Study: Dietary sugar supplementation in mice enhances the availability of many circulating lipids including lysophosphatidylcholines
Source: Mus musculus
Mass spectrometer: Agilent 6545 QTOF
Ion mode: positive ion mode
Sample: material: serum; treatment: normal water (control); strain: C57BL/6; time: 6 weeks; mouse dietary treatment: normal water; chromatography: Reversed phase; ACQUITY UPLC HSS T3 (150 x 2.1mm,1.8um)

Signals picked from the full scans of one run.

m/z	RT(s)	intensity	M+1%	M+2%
716.4	969	3.4e2	-	-
1669.1	970	2.7e2	-	-
826.6	970	1.3e3	59	-
786.5	970	8.4e2	46	-
794.1	972	5.5e2	-	-
1586.1	972	4.8e2	122	-
1195.8	972	4.1e2	-	-
980.5	973	1.3e3	-	-
704.5	973	3.9e2	-	-
1196.3	973	2.8e2	-	-
805.1	973	1.7e3	22	-
862.5	973	9.9e2	46	-
572.4	973	4.5e2	-	-
890.5	974	9.4e2	30	-
385.3	974	6.9e2	-	-
1002.5	974	6.8e2	64	-
981.5	974	6.4e2	-	-
940.5	975	4.5e2	-	-
1024.5	975	4.5e2	-	-
863.6	976	8.2e2	46	-
332.3	976	4.4e2	-	-
817.6	976	3.4e2	-	-
880.6	976	9.3e2	65	-
603.5	977	1.7e3	44	-
907.5	977	4.8e2	79	-
220.9	977	4.8e2	-	-
199.0	977	3.8e2	-	-
885.5	977	1.3e3	51	-
242.9	977	3.8e2	-	-
484.4	977	3.6e2	-	-
722.5	978	1.4e3	48	-
761.6	978	9.1e2	-	-
915.5	978	4.2e2	-	-
705.6	978	3.4e2	-	-
898.6	979	4.9e2	-	-
732.6	979	3.5e2	-	-
846.5	979	5.4e2	-	-
793.1	980	7.4e2	-	-
1562.1	980	2.9e2	-	-
790.5	981	9.2e2	55	-
806.1	981	5.6e2	-	-
738.5	981	3.5e2	-	-
794.6	981	2.8e2	-	-
802.6	981	6.6e2	-	-
1184.8	981	5.1e2	-	-
1172.3	981	4.2e2	-	-
682.6	981	4.2e2	-	-
1171.8	981	3.6e2	-	-
522.6	981	3.5e2	-	-
1201.8	981	2.6e2	-	-
979.5	982	6.1e2	-	-
1480.1	982	5.6e2	98	-
1563.1	982	3.7e2	105	-
653.6	982	2.7e2	-	-
842.5	982	2.4e2	-	-
832.6	982	1.2e3	-	-
782.1	982	1.0e3	-	-
916.5	982	7.2e2	53	-
1566.1	982	5.2e2	84	-
1171.3	982	2.8e2	-	-
1159.3	983	1.8e3	113	25
769.6	983	1.6e3	56	-
1538.6	983	6.9e2	81	-
1193.8	983	5.9e2	-	-
880.0	983	4.7e2	-	-
1148.8	983	3.9e2	-	-
1189.3	983	3.6e2	-	-
1270.3	983	3.2e2	-	-
1188.8	983	3.2e2	-	-
1149.3	983	3.1e2	-	-
770.1	983	1.3e3	-	-
184.1	983	8.8e2	-	-
1184.3	983	4.4e2	-	-
1194.3	983	4.1e2	-	-
1269.8	983	3.5e2	-	-
1202.8	983	3.4e2	-	-
1258.8	984	4.7e2	-	-
879.5	984	4.5e2	-	-
1258.3	984	3.5e2	-	-
1193.3	984	3.3e2	-	-
891.0	985	5.0e2	-	-
803.6	985	4.1e2	-	-
1247.8	985	2.8e2	-	-
1000.5	985	5.3e2	72	-
838.5	986	1.4e3	49	-
1451.8	986	3.4e2	-	-
978.5	986	1.2e3	-	-
791.6	987	1.0e3	-	-
1428.9	987	4.3e2	-	-
440.4	988	3.5e2	-	-
933.5	988	3.5e2	-	-
867.5	990	4.5e2	-	-
332.3	992	4.5e2	-	-
864.5	992	5.6e2	-	-
765.6	992	3.8e2	-	-
842.6	993	4.9e2	-	-
874.6	993	8.8e2	52	-
832.6	994	1.1e3	-	-
982.5	994	4.4e2	-	-
763.5	994	3.7e2	-	-
